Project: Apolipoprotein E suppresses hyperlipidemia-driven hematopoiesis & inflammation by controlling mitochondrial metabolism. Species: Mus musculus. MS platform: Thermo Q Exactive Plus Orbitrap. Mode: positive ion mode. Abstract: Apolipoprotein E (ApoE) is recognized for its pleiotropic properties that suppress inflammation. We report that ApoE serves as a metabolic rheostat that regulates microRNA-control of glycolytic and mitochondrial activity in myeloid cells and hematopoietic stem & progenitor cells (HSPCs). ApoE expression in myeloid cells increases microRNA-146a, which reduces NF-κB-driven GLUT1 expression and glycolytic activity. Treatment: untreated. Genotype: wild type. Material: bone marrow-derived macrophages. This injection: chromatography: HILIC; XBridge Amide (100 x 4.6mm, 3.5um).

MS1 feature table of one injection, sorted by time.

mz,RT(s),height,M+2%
202.155,496,7.4e5,-
367.149,496,1.4e5,-
117.114,496,1.4e5,-
118.052,496,1.3e5,-
186.995,496,1.3e5,-
387.179,496,1.2e5,-
156.959,496,7.8e4,-
153.090,497,1.7e5,-
204.111,499,1.0e6,-
123.044,499,9.9e5,-
222.149,499,4.2e5,-
440.148,499,2.7e5,-
226.044,499,1.8e5,-
321.201,499,1.8e5,-
118.066,499,1.3e5,-
506.277,499,1.1e5,-
263.061,499,9.9e4,-
199.001,500,7.9e5,-
258.170,500,6.0e5,-
223.107,500,4.4e5,-
199.999,500,3.7e5,-
146.019,500,2.9e5,-
119.049,500,2.9e5,-
236.164,500,2.4e5,-
183.078,500,2.0e5,-
187.126,500,1.7e5,-
279.038,500,1.4e5,-
224.094,500,1.3e5,-
120.055,500,1.3e5,-
121.065,500,1.1e5,-
320.064,500,1.1e5,-
351.157,500,1.1e5,-
299.977,500,9.8e4,-
115.087,500,9.7e4,-
422.194,500,8.9e4,-
96.044,500,6.6e4,-
158.165,502,1.5e6,-
159.113,502,1.3e6,-
138.055,502,1.3e6,-
282.119,502,9.8e5,-
